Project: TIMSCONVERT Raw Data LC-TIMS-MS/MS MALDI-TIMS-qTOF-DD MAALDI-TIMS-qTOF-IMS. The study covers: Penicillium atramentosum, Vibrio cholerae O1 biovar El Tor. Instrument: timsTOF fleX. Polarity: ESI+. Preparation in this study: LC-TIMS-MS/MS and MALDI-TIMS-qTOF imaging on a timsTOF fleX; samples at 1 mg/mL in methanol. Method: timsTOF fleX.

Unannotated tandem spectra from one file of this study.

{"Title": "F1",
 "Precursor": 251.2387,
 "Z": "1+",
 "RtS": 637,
 "masses": [251.242, 251.237, 131.087],
 "heights": [1.00, 0.72, 0.28]}

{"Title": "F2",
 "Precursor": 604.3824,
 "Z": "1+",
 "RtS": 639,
 "masses": [604.391, 604.387, 604.383, 475.234, 281.185, 267.929, 263.168, 263.165, 207.101, 177.132, 177.129, 177.115, 163.076, 145.124, 133.089, 133.087, 131.073, 103.078, 103.076, 101.103, 101.099, 101.098],
 "heights": [0.34, 1.00, 0.53, 0.22, 0.26, 0.22, 0.60, 0.22, 0.27, 0.72, 0.54, 0.29, 0.27, 0.52, 0.55, 0.40, 0.32, 0.39, 0.23, 0.24, 0.23, 0.30]}

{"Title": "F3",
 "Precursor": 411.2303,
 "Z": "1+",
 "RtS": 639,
 "masses": [411.236, 411.233, 411.230, 394.371, 393.245, 371.164, 323.229, 311.220, 263.186, 261.192, 253.260, 237.145, 206.120, 206.092, 195.139, 188.087, 188.083, 183.174, 153.091, 119.088, 119.085, 111.081],
 "heights": [0.20, 0.49, 1.00, 0.23, 0.27, 0.21, 0.27, 0.31, 0.23, 0.29, 0.20, 0.34, 0.20, 0.24, 0.20, 0.25, 0.47, 0.30, 0.27, 0.25, 0.26, 0.21]}

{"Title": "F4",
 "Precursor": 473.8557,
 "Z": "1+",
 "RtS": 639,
 "masses": [349.243, 347.243, 274.162, 273.208, 273.206, 251.189, 234.178, 233.186, 216.174, 215.165, 175.137, 175.135, 175.133, 157.128, 157.126, 157.124, 117.096, 115.079, 115.077, 115.075, 99.082, 99.081],
 "heights": [0.27, 0.16, 0.15, 0.19, 0.20, 0.14, 0.19, 0.18, 0.17, 0.33, 0.25, 0.36, 0.13, 0.40, 1.00, 0.45, 0.18, 0.14, 0.17, 0.13, 0.33, 0.39]}

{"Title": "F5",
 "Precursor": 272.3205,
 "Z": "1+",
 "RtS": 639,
 "masses": [272.321, 199.227, 187.224, 101.117, 100.115],
 "heights": [1.00, 0.50, 0.27, 0.28, 0.90]}

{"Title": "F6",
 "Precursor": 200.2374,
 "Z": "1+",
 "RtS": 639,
 "masses": [200.241, 200.239, 200.236, 116.147, 116.146, 116.144],
 "heights": [0.91, 1.00, 0.22, 0.06, 0.16, 0.06]}

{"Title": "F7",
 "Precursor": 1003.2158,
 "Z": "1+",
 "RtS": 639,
 "masses": [1003.221, 1003.211, 189.153, 177.117, 147.107, 147.103, 147.102, 146.128, 145.128, 145.126, 145.124, 145.123, 133.089, 133.087, 103.087, 103.079, 103.076, 102.100, 101.099, 101.098, 101.096, 101.061],
 "heights": [0.27, 0.19, 0.23, 0.17, 0.18, 0.36, 0.17, 0.26, 0.27, 0.79, 0.55, 0.68, 0.25, 0.31, 0.17, 0.27, 0.29, 0.25, 0.23, 0.43, 1.00, 0.17]}

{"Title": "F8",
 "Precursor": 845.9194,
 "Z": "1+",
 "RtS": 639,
 "masses": [845.925, 834.524, 778.934, 547.388, 470.071, 395.272, 271.188, 235.156, 231.158, 203.163, 147.103, 145.126, 145.124, 145.123, 133.089, 133.087, 131.107, 103.079, 103.078, 103.076, 102.071, 101.096],
 "heights": [0.33, 0.33, 0.35, 0.38, 0.42, 0.39, 0.37, 0.34, 0.35, 0.40, 0.87, 0.50, 0.79, 0.42, 1.00, 0.57, 0.55, 0.68, 0.75, 0.78, 0.33, 0.67]}

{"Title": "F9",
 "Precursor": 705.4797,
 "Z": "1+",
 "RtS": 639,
 "masses": [703.836, 703.735, 469.834, 356.936, 329.892, 314.959, 271.182, 203.167, 203.165, 191.129, 147.107, 145.126, 145.124, 133.091, 133.089, 133.087, 131.111, 131.109, 103.078, 103.076, 101.099, 101.098],
 "heights": [0.46, 0.35, 0.31, 0.30, 0.35, 0.32, 0.29, 0.41, 0.29, 0.37, 0.33, 0.55, 0.67, 0.46, 1.00, 0.63, 0.33, 0.38, 0.95, 0.39, 0.56, 0.70]}

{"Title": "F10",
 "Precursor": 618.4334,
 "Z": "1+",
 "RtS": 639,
 "masses": [618.442, 618.438, 618.434, 602.400, 601.415, 601.411, 407.349, 389.200, 385.180, 265.166, 195.080, 169.197, 151.055, 151.053, 133.089, 117.093, 111.118, 109.024, 107.028, 107.026, 99.125, 97.101],
 "heights": [0.45, 1.00, 0.99, 0.03, 0.07, 0.04, 0.02, 0.03, 0.02, 0.03, 0.05, 0.03, 0.06, 0.13, 0.03, 0.03, 0.02, 0.04, 0.17, 0.26, 0.03, 0.03]}

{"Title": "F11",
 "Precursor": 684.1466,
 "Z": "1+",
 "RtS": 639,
 "masses": [548.091, 508.372, 483.844, 429.895, 357.928, 354.906, 354.234, 323.238, 270.712, 247.193, 220.180, 157.102, 147.103, 145.126, 145.124, 133.089, 133.087, 131.109, 103.078, 103.076, 103.075, 101.099],
 "heights": [0.35, 0.50, 0.40, 0.45, 0.36, 0.41, 0.35, 0.49, 0.41, 0.42, 0.35, 0.37, 0.62, 0.43, 0.86, 1.00, 0.73, 0.68, 0.54, 0.39, 0.66, 0.49]}

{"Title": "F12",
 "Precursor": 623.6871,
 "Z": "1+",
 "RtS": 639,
 "masses": [621.893, 621.653, 620.617, 612.393, 609.389, 521.817, 314.737, 273.190, 221.140, 191.132, 191.129, 179.120, 147.105, 145.126, 145.123, 133.089, 133.087, 103.076, 101.098, 101.096, 101.061, 101.060],
 "heights": [0.35, 0.50, 0.25, 0.23, 0.35, 0.25, 0.37, 0.30, 0.23, 0.23, 0.27, 0.28, 0.39, 0.34, 0.42, 0.66, 0.66, 0.23, 0.72, 1.00, 0.31, 0.26]}

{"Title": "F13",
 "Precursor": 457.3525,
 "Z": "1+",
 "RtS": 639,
 "masses": [457.358, 457.354, 457.351, 457.348, 441.343, 441.336, 441.320, 417.218, 403.349, 384.278, 377.171, 377.167, 365.139, 355.290, 309.277, 269.154, 249.152, 240.241, 153.050, 100.079, 99.081, 99.046],
 "heights": [0.29, 0.80, 1.00, 0.37, 0.06, 0.05, 0.06, 0.07, 0.08, 0.05, 0.06, 0.08, 0.08, 0.06, 0.06, 0.05, 0.05, 0.09, 0.08, 0.08, 0.10, 0.05]}

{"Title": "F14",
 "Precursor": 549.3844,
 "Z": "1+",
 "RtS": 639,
 "masses": [549.390, 521.373, 515.393, 450.295, 432.829, 362.920, 345.887, 295.706, 295.180, 286.218, 273.187, 259.176, 229.166, 221.166, 186.127, 179.120, 145.126, 145.124, 145.086, 109.078, 101.099, 101.098],
 "heights": [0.39, 0.54, 0.38, 0.43, 0.47, 0.58, 0.49, 0.42, 0.37, 0.43, 0.38, 0.41, 0.41, 0.51, 0.39, 0.40, 1.00, 0.73, 0.38, 0.41, 0.42, 0.68]}

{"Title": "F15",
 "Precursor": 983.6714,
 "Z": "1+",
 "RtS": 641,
 "masses": [983.671, 981.704, 981.689, 981.675, 251.159, 219.166, 179.118, 177.119, 145.126, 145.124, 135.107, 131.109, 129.096, 117.093, 104.078, 102.101, 101.099, 101.098, 101.096, 101.093, 101.061, 99.082],
 "heights": [0.32, 0.30, 0.24, 0.25, 0.30, 0.20, 0.23, 0.25, 0.52, 0.31, 0.21, 0.28, 0.48, 0.23, 0.18, 0.20, 0.29, 1.00, 0.34, 0.30, 0.24, 0.20]}

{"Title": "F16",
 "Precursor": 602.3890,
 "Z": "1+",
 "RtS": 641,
 "masses": [554.346, 553.334, 526.350, 525.343, 512.291, 511.294, 483.302, 483.295, 452.276, 452.269, 451.271, 423.204, 419.251, 410.230, 409.226, 381.158, 378.202, 377.198, 271.104, 215.109, 187.113, 139.041],
 "heights": [0.23, 0.20, 0.12, 0.13, 0.19, 1.00, 0.18, 0.17, 0.09, 0.10, 0.38, 0.06, 0.09, 0.10, 0.47, 0.07, 0.09, 0.25, 0.09, 0.07, 0.11, 0.07]}

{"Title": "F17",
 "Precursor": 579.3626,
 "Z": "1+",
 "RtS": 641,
 "masses": [579.368, 579.364, 579.361, 579.357, 577.419, 577.415, 577.411, 577.407, 560.394, 501.384, 501.377, 501.373, 479.395, 436.150, 242.109, 229.111, 180.122, 178.117, 153.052, 109.025, 109.024, 107.026],
 "heights": [0.70, 1.00, 0.32, 0.34, 0.07, 0.29, 0.37, 0.47, 0.09, 0.05, 0.13, 0.19, 0.06, 0.05, 0.07, 0.06, 0.05, 0.08, 0.06, 0.08, 0.10, 0.05]}

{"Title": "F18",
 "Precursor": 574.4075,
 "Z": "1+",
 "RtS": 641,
 "masses": [574.411, 559.395, 558.386, 557.386, 496.414, 479.395, 390.198, 389.197, 301.276, 257.251, 213.222, 195.082, 195.078, 177.113, 153.048, 151.055, 133.089, 109.025, 108.031, 107.028, 99.118, 97.104],
 "heights": [1.00, 0.01, 0.01, 0.02, 0.01, 0.01, 0.01, 0.01, 0.01, 0.02, 0.01, 0.02, 0.01, 0.01, 0.01, 0.03, 0.01, 0.02, 0.01, 0.12, 0.01, 0.01]}

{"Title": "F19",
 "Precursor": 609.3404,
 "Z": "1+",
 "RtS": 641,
 "masses": [609.347, 609.343, 609.339, 573.158, 571.374, 387.198, 271.706, 208.110, 192.133, 161.117, 133.091, 101.099, 99.082],
 "heights": [0.19, 0.65, 1.00, 0.11, 0.18, 0.23, 0.34, 0.28, 0.42, 0.04, 0.21, 0.35, 0.29]}

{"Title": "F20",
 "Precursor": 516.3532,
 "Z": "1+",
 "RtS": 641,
 "masses": [440.311, 439.307, 435.371, 425.262, 384.253, 383.244, 365.239, 365.233, 310.176, 309.172, 291.159, 253.109, 207.106, 195.128, 189.094, 179.108, 162.099, 161.097, 133.105],
 "heights": [0.23, 1.00, 0.19, 0.16, 0.37, 0.60, 0.34, 0.24, 0.19, 0.77, 0.33, 0.64, 0.25, 0.14, 0.33, 0.18, 0.21, 0.35, 0.19]}

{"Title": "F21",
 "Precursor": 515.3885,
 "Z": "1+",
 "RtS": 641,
 "masses": [515.393, 515.386, 440.311, 439.310, 439.307, 439.297, 439.294, 435.368, 425.262, 425.258, 384.253, 383.247, 383.244, 383.241, 365.236, 309.174, 309.172, 253.114, 207.106, 207.103, 179.110, 161.099],
 "heights": [0.26, 0.18, 0.18, 0.32, 0.45, 0.20, 0.15, 0.14, 0.30, 0.24, 0.14, 0.52, 0.57, 0.44, 0.17, 1.00, 0.97, 0.42, 0.28, 0.18, 0.39, 0.26]}

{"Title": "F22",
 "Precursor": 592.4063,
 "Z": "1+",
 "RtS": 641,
 "masses": [526.861, 509.363, 486.845, 402.800, 368.745, 361.931, 324.893, 300.722, 292.849, 286.176, 271.185, 265.168, 237.158, 191.127, 189.149, 177.113, 147.103, 145.126, 145.124, 130.098, 101.098, 101.096],
 "heights": [0.46, 0.50, 0.45, 0.46, 0.70, 0.39, 0.54, 0.56, 0.40, 0.44, 0.40, 0.49, 0.41, 0.40, 0.43, 0.74, 0.43, 1.00, 1.00, 0.49, 0.70, 0.40]}

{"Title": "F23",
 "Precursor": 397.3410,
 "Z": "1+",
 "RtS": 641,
 "masses": [397.345, 211.206, 132.086, 131.084, 115.062, 115.055, 114.057, 113.073, 109.101, 95.087],
 "heights": [0.52, 0.03, 0.04, 0.96, 0.05, 0.04, 1.00, 0.12, 0.11, 0.04]}

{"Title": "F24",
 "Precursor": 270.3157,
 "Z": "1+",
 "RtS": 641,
 "masses": [270.319, 270.317, 270.314, 186.224, 184.211, 95.088],
 "heights": [1.00, 0.19, 0.39, 0.05, 0.01, 0.03]}

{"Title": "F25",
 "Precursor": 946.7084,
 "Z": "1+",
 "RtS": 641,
 "masses": [946.714, 946.704, 946.694, 944.950, 248.200, 231.165, 215.167, 158.132, 157.124, 157.106, 147.105, 145.126, 133.087, 124.038, 117.091, 115.077, 115.072, 103.081, 102.101, 101.096, 99.082, 97.065],
 "heights": [0.30, 0.49, 0.18, 0.06, 0.06, 0.07, 0.12, 0.06, 0.46, 0.06, 0.05, 0.06, 0.13, 0.06, 0.13, 0.29, 0.07, 0.05, 0.07, 0.39, 1.00, 0.06]}

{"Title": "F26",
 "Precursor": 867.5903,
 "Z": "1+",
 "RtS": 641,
 "masses": [865.618, 865.269, 329.742, 309.227, 294.200, 248.183, 227.156, 190.154, 158.090, 147.107, 146.129, 145.126, 145.124, 145.123, 138.099, 133.087, 131.109, 118.095, 103.076, 101.098, 101.096, 101.061],
 "heights": [0.25, 0.25, 0.24, 0.24, 0.26, 0.26, 0.27, 0.26, 0.30, 0.34, 0.28, 0.54, 0.40, 0.34, 0.44, 0.40, 0.30, 0.38, 0.30, 1.00, 0.54, 0.34]}

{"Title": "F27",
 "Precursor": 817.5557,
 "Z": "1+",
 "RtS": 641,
 "masses": [817.560, 815.898, 720.128, 581.028, 446.303, 391.001, 307.729, 269.188, 145.128, 145.126, 145.124, 145.123, 134.095, 133.089, 133.087, 133.085, 129.094, 129.092, 117.095, 103.079, 103.075, 101.098],
 "heights": [0.40, 0.20, 0.23, 0.23, 0.25, 0.22, 0.26, 0.31, 0.34, 0.83, 0.55, 0.39, 0.20, 1.00, 0.75, 0.35, 0.39, 0.55, 0.45, 0.23, 0.20, 0.50]}

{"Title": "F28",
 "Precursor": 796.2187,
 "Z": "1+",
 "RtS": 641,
 "masses": [527.714, 506.353, 441.313, 424.799, 415.297, 371.935, 307.731, 235.188, 189.144, 147.105, 145.126, 145.124, 138.099, 133.087, 133.085, 131.109, 103.078, 103.076, 101.099, 101.098, 101.061, 101.058],
 "heights": [0.23, 0.23, 0.27, 0.25, 0.25, 0.21, 0.32, 0.22, 0.24, 0.33, 0.27, 0.70, 0.24, 1.00, 0.31, 0.34, 0.79, 0.64, 0.40, 0.44, 0.25, 0.23]}

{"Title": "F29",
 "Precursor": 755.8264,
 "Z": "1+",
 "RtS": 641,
 "masses": [755.825, 754.197, 754.193, 754.184, 753.876, 545.840, 476.558, 447.817, 332.223, 300.207, 205.148, 203.165, 145.126, 145.124, 133.089, 133.087, 117.093, 103.079, 103.076, 101.098, 101.096, 101.063],
 "heights": [0.20, 0.20, 0.20, 0.47, 0.31, 0.22, 0.25, 0.20, 0.22, 0.26, 0.26, 0.32, 0.21, 0.37, 0.28, 0.32, 0.24, 0.23, 0.49, 1.00, 0.33, 0.22]}

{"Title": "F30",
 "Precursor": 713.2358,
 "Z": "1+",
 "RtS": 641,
 "masses": [713.241, 456.284, 411.278, 401.280, 257.198, 203.170, 189.151, 177.115, 147.103, 145.124, 133.089, 133.087, 133.085, 131.109, 129.094, 103.078, 103.076, 103.075, 101.099, 101.098, 101.096, 101.061],
 "heights": [0.20, 0.19, 0.19, 0.23, 0.28, 0.22, 0.20, 0.33, 0.47, 0.31, 1.00, 0.44, 0.34, 0.19, 0.22, 0.57, 0.93, 0.25, 0.22, 0.91, 0.60, 0.29]}

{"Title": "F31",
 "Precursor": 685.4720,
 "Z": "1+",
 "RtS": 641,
 "masses": [549.390, 547.625, 505.824, 475.796, 466.313, 389.032, 381.266, 371.274, 358.251, 322.908, 189.149, 145.126, 145.124, 133.089, 133.085, 117.095, 103.078, 103.076, 101.098, 101.096, 101.061, 101.060],
 "heights": [0.26, 0.23, 0.24, 0.23, 0.26, 0.27, 0.26, 0.25, 0.29, 0.22, 0.23, 0.46, 0.56, 0.32, 1.00, 0.28, 0.45, 0.58, 0.71, 0.46, 0.32, 0.30]}

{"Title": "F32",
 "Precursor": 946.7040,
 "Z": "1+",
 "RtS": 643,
 "masses": [946.709, 946.699, 158.128, 157.126, 157.124, 117.095, 117.093, 117.091, 115.079, 115.077, 115.075, 101.098, 101.096, 100.087, 100.085, 99.082, 99.081],
 "heights": [0.04, 0.04, 0.05, 0.28, 0.31, 0.04, 0.11, 0.07, 0.06, 0.13, 0.07, 0.10, 0.04, 0.05, 0.03, 1.00, 0.20]}

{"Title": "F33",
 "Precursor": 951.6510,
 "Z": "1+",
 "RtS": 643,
 "masses": [951.651, 949.736, 948.694, 933.675, 572.375, 191.129, 158.128, 157.126, 151.115, 115.077, 101.095, 99.082],
 "heights": [1.00, 0.20, 0.10, 0.09, 0.09, 0.08, 0.22, 0.23, 0.17, 0.13, 0.25, 0.42]}

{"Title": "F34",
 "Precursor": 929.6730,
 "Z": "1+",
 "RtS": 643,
 "masses": [929.676, 621.460, 251.197, 215.172, 159.137, 158.128, 157.130, 157.126, 157.124, 157.122, 145.124, 145.121, 117.093, 115.080, 115.079, 115.077, 101.098, 101.096, 99.085, 99.084, 99.082, 99.081],
 "heights": [0.36, 0.14, 0.15, 0.14, 0.13, 0.20, 0.13, 0.16, 1.00, 0.31, 0.21, 0.12, 0.21, 0.17, 0.26, 0.23, 0.41, 0.15, 0.12, 0.73, 0.67, 0.85]}

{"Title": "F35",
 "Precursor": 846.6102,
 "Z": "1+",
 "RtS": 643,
 "masses": [846.619, 846.614, 846.610, 846.605, 844.514, 830.484, 829.500, 786.565, 758.378, 661.458, 653.395, 594.344, 523.262, 421.285, 283.267, 283.264, 231.127, 178.117, 134.092, 133.091, 133.089, 133.085],
 "heights": [1.00, 0.43, 0.43, 0.19, 0.06, 0.06, 0.05, 0.09, 0.09, 0.04, 0.04, 0.06, 0.10, 0.15, 0.18, 0.10, 0.09, 0.14, 0.11, 0.14, 0.32, 0.11]}

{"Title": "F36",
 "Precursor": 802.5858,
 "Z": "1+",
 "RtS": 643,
 "masses": [802.596, 802.592, 802.587, 802.583, 786.578, 785.572, 785.568, 785.564, 785.559, 702.122, 283.269, 283.267, 283.264, 237.114, 177.115, 133.091, 133.089, 133.087, 133.085, 131.073, 117.091, 103.076],
 "heights": [0.22, 1.00, 0.35, 0.29, 0.02, 0.02, 0.04, 0.02, 0.02, 0.02, 0.04, 0.07, 0.06, 0.02, 0.02, 0.05, 0.20, 0.16, 0.03, 0.04, 0.03, 0.02]}

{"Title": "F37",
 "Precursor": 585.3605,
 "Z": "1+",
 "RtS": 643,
 "masses": [553.346, 511.287, 511.283, 492.303, 492.296, 451.278, 451.275, 451.268, 451.261, 419.244, 410.230, 409.226, 409.223, 409.220, 377.201, 377.198, 349.207, 303.125, 215.112, 199.111, 187.113, 166.077],
 "heights": [0.51, 0.38, 0.39, 0.40, 0.40, 0.44, 0.39, 1.00, 0.40, 0.71, 0.34, 0.61, 0.41, 0.71, 0.93, 0.74, 0.42, 0.59, 0.40, 0.38, 0.72, 0.39]}

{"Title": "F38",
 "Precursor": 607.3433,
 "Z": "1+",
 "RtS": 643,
 "masses": [607.351, 607.347, 607.343, 583.399, 551.270, 483.295, 411.233, 385.217, 309.136, 139.078, 133.103, 110.047],
 "heights": [0.79, 1.00, 0.26, 0.03, 0.03, 0.01, 0.02, 0.03, 0.02, 0.02, 0.04, 0.03]}

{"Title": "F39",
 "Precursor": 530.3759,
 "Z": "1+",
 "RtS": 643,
 "masses": [515.357, 514.364, 514.357, 513.358, 346.172, 345.170, 301.279, 257.249, 239.108, 197.078, 195.082, 169.195, 153.052, 151.057, 151.053, 133.089, 109.025, 108.029, 107.028],
 "heights": [0.19, 0.13, 0.13, 0.76, 0.07, 0.45, 0.15, 0.21, 0.14, 0.11, 0.32, 0.06, 0.06, 0.20, 0.31, 0.12, 0.14, 0.06, 1.00]}

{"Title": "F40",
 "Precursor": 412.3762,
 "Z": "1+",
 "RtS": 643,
 "masses": [412.381, 396.375, 394.374, 394.367, 174.151, 157.148, 156.145, 156.141, 156.139, 156.137, 156.038, 114.130],
 "heights": [0.10, 0.30, 0.04, 0.10, 0.31, 0.22, 0.23, 0.17, 1.00, 0.28, 0.05, 0.26]}

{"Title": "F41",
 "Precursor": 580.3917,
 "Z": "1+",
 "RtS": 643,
 "masses": [501.023, 407.046, 394.794, 385.263, 329.892, 285.716, 283.887, 265.851, 215.149, 205.145, 203.167, 203.165, 193.136, 145.123, 131.109, 131.095, 109.076, 103.078, 103.076, 102.101, 101.098, 101.096],
 "heights": [0.45, 0.47, 0.55, 0.49, 0.54, 0.63, 0.45, 0.51, 0.57, 0.93, 0.60, 0.73, 0.47, 0.65, 1.00, 0.47, 0.46, 0.85, 0.75, 0.45, 0.90, 0.48]}

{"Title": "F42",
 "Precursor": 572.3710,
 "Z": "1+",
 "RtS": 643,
 "masses": [570.724, 566.365, 566.034, 566.026, 565.061, 564.715, 546.361, 490.307, 490.293, 462.931, 374.912, 368.214, 341.218, 338.858, 322.747, 321.210, 315.857, 315.708, 246.151, 209.130, 203.170, 147.103],
 "heights": [0.50, 0.55, 1.00, 0.68, 0.43, 0.83, 0.47, 0.40, 0.44, 0.43, 0.43, 0.41, 0.42, 0.60, 0.44, 0.46, 0.55, 0.47, 0.42, 0.48, 0.49, 0.53]}

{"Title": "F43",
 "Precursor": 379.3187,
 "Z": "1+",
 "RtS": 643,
 "masses": [379.322, 379.319, 379.316, 339.332, 339.329, 339.326, 339.323, 321.320, 321.317, 321.314, 303.309, 303.306, 211.242, 195.179, 185.154, 157.124, 149.132, 121.104, 111.083, 99.117, 97.102, 95.085],
 "heights": [0.60, 1.00, 0.13, 0.15, 0.10, 0.08, 0.22, 0.16, 0.38, 0.15, 0.08, 0.09, 0.09, 0.08, 0.09, 0.09, 0.08, 0.10, 0.11, 0.09, 0.15, 0.20]}

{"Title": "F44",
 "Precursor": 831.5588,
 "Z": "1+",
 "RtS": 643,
 "masses": [745.012, 719.153, 526.872, 486.664, 467.327, 465.341, 416.812, 415.313, 391.286, 386.272, 337.225, 316.694, 189.151, 177.115, 147.100, 145.124, 143.110, 133.091, 133.089, 103.076, 101.099, 101.098],
 "heights": [0.29, 0.37, 0.30, 0.30, 0.35, 0.28, 0.41, 0.28, 0.38, 0.31, 0.28, 0.37, 0.31, 0.30, 0.32, 1.00, 0.28, 0.73, 0.38, 0.29, 0.46, 0.41]}

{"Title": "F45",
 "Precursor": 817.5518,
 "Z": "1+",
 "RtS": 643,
 "masses": [817.560, 815.898, 293.195, 191.129, 177.115, 147.105, 147.103, 145.126, 145.124, 133.089, 133.087, 131.109, 129.094, 117.091, 103.078, 103.076, 102.069, 101.099, 101.098, 101.096, 101.095, 101.060],
 "heights": [0.21, 0.20, 0.26, 0.25, 0.29, 0.26, 0.21, 0.29, 0.71, 0.17, 0.69, 0.29, 0.20, 0.21, 0.48, 0.29, 0.22, 0.19, 1.00, 0.54, 0.50, 0.18]}

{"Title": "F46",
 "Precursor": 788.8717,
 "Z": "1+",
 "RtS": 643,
 "masses": [788.880, 787.225, 786.897, 786.884, 786.556, 147.105, 147.103, 146.128, 145.126, 145.124, 145.123, 133.089, 133.085, 131.071, 129.092, 125.089, 103.079, 103.078, 101.099, 101.098, 101.096, 101.064],
 "heights": [0.26, 0.27, 0.34, 0.55, 0.49, 0.48, 0.36, 0.31, 0.51, 0.81, 0.38, 0.69, 0.35, 0.27, 0.27, 0.28, 0.28, 0.74, 0.66, 1.00, 0.92, 0.26]}

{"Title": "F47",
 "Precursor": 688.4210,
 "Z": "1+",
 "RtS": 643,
 "masses": [641.393, 612.385, 612.381, 599.347, 599.343, 598.338, 598.334, 597.333, 597.329, 597.325, 597.322, 556.275, 555.321, 555.318, 539.317, 481.251, 481.244, 433.145, 191.105, 133.071, 112.051, 100.115],
 "heights": [0.74, 0.60, 0.34, 0.97, 0.84, 0.39, 0.43, 1.00, 0.36, 0.53, 0.55, 0.35, 0.69, 0.58, 0.45, 0.49, 0.49, 0.38, 0.33, 0.37, 0.36, 0.37]}

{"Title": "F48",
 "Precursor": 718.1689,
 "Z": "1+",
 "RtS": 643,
 "masses": [541.345, 408.028, 336.755, 288.198, 285.716, 203.170, 177.111, 175.143, 161.121, 147.103, 145.124, 145.123, 133.091, 133.089, 133.087, 103.078, 103.076, 102.069, 102.066, 101.099, 101.098, 101.096],
 "heights": [0.17, 0.17, 0.18, 0.20, 0.18, 0.21, 0.21, 0.16, 0.20, 0.37, 1.00, 0.31, 0.26, 0.16, 0.42, 0.26, 0.79, 0.34, 0.18, 0.41, 0.42, 0.40]}

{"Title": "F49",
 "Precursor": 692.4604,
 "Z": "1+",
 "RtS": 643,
 "masses": [692.466, 690.808, 687.957, 686.474, 444.286, 382.928, 358.251, 345.217, 204.160, 203.170, 145.128, 145.126, 134.093, 133.091, 133.089, 103.078, 103.076, 101.101, 101.099, 101.098, 101.096, 101.060],
 "heights": [0.62, 0.49, 0.29, 0.63, 0.29, 0.30, 0.38, 0.33, 0.29, 0.31, 0.42, 0.35, 0.32, 1.00, 0.43, 0.65, 0.62, 0.32, 0.40, 0.85, 0.50, 0.42]}

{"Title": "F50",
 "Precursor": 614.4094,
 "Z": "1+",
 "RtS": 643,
 "masses": [614.413, 614.409, 612.761, 612.416, 607.086, 420.780, 391.257, 357.770, 338.253, 328.908, 311.206, 266.183, 247.156, 175.137, 161.121, 147.103, 145.126, 133.087, 123.118, 116.103, 101.098, 101.060],
 "heights": [0.56, 0.57, 0.75, 0.40, 0.52, 0.36, 0.39, 0.35, 0.41, 0.36, 0.39, 0.47, 0.35, 0.57, 0.73, 0.55, 0.64, 0.56, 0.35, 0.36, 1.00, 0.42]}

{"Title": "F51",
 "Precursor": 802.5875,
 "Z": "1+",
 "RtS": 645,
 "masses": [802.596, 802.592, 802.587, 802.583, 786.476, 785.581, 785.559, 785.555, 769.590, 651.381, 524.220, 284.267, 283.269, 283.267, 283.264, 283.261, 177.113, 133.091, 133.089, 133.087, 117.096, 117.093],
 "heights": [1.00, 0.98, 0.24, 0.23, 0.07, 0.04, 0.07, 0.05, 0.05, 0.08, 0.11, 0.10, 0.07, 0.08, 0.05, 0.08, 0.11, 0.10, 0.13, 0.16, 0.09, 0.14]}

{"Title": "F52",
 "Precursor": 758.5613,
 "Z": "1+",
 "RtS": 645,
 "masses": [758.569, 758.565, 758.560, 758.556, 742.564, 742.534, 742.512, 741.548, 741.544, 741.539, 610.459, 284.267, 284.265, 283.269, 283.267, 283.264, 177.115, 134.090, 133.089, 133.087, 107.071, 95.088],
 "heights": [0.61, 1.00, 0.23, 0.22, 0.02, 0.03, 0.02, 0.03, 0.02, 0.09, 0.02, 0.06, 0.04, 0.06, 0.10, 0.12, 0.04, 0.04, 0.23, 0.09, 0.03, 0.02]}

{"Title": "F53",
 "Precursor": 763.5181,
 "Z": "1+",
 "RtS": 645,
 "masses": [763.521, 763.513, 761.580, 761.484, 747.395, 713.380, 677.404, 659.156, 609.417, 561.254, 545.264, 447.800, 427.693, 413.219, 381.248, 302.097, 182.123, 147.105, 139.080, 97.104],
 "heights": [1.00, 0.56, 0.04, 0.03, 0.01, 0.01, 0.01, 0.03, 0.03, 0.02, 0.02, 0.02, 0.04, 0.03, 0.01, 0.03, 0.04, 0.04, 0.02, 0.02]}

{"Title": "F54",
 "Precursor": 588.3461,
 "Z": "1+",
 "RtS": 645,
 "masses": [588.353, 588.349, 588.345, 588.341, 573.453, 559.283, 554.342, 499.291, 498.324, 457.287, 455.342, 455.305, 421.227, 421.224, 410.227, 397.206, 347.152, 309.133, 267.092, 182.094, 179.076, 97.065],
 "heights": [0.82, 1.00, 0.74, 0.15, 0.22, 0.16, 0.16, 0.46, 0.15, 0.24, 0.21, 0.24, 0.31, 0.15, 0.29, 0.24, 0.23, 0.22, 0.18, 0.21, 0.21, 0.23]}

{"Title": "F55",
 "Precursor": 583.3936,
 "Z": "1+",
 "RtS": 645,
 "masses": [553.338, 493.299, 492.307, 492.303, 492.300, 492.296, 492.293, 436.249, 436.242, 436.229, 419.248, 377.195, 362.168, 362.162, 362.159, 306.098, 228.143, 214.093, 182.055, 181.065, 141.057, 99.118],
 "heights": [0.33, 0.29, 0.46, 0.78, 0.40, 0.92, 0.85, 0.27, 0.42, 0.29, 0.34, 0.30, 0.26, 0.34, 1.00, 0.40, 0.25, 0.35, 0.27, 0.24, 0.26, 0.25]}

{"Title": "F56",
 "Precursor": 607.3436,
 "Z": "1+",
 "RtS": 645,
 "masses": [607.351, 607.347, 607.343, 551.288, 527.373, 526.426, 515.304, 473.300, 425.177, 320.194, 270.241, 123.046, 95.048],
 "heights": [1.00, 0.44, 0.30, 0.07, 0.05, 0.03, 0.06, 0.04, 0.05, 0.05, 0.04, 0.05, 0.06]}

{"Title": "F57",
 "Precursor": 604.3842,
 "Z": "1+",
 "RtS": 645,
 "masses": [604.391, 604.387, 604.383, 604.379, 604.375, 531.307, 531.299, 531.296, 475.238, 336.230, 274.181, 263.168, 263.163, 207.106, 195.115, 178.130, 177.132, 177.129, 177.127, 163.078, 134.090, 103.076],
 "heights": [1.00, 0.55, 0.27, 0.38, 0.40, 0.35, 0.30, 0.48, 0.55, 0.32, 0.28, 0.62, 0.45, 0.50, 0.40, 0.25, 0.62, 0.58, 0.59, 0.35, 0.26, 0.31]}

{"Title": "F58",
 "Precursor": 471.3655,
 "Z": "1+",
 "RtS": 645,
 "masses": [471.370, 471.367, 471.363, 468.407, 453.328, 410.083, 391.348, 311.173, 247.243, 221.142, 195.122, 107.025, 100.076],
 "heights": [1.00, 0.47, 0.55, 0.11, 0.21, 0.17, 0.12, 0.07, 0.19, 0.18, 0.11, 0.28, 0.14]}

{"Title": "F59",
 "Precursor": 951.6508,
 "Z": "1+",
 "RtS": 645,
 "masses": [951.660, 951.656, 951.651, 949.731, 949.716, 949.711, 948.957, 916.368, 912.640, 897.390, 804.567, 762.435, 460.855, 423.292, 215.165, 133.089, 127.075, 96.090],
 "heights": [0.48, 1.00, 0.13, 0.07, 0.07, 0.16, 0.13, 0.08, 0.24, 0.15, 0.19, 0.11, 0.07, 0.20, 0.25, 0.22, 0.24, 0.10]}

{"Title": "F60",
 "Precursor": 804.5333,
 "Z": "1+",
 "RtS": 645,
 "masses": [804.545, 804.536, 802.892, 802.874, 802.516, 587.077, 571.842, 350.892, 330.245, 219.163, 162.121, 147.105, 145.126, 145.124, 133.089, 133.085, 131.109, 131.089, 117.095, 103.076, 102.068, 101.098],
 "heights": [0.34, 0.32, 0.33, 1.00, 0.31, 0.30, 0.37, 0.37, 0.30, 0.32, 0.34, 0.36, 0.54, 0.50, 0.31, 0.78, 0.36, 0.42, 0.46, 0.57, 0.36, 0.67]}
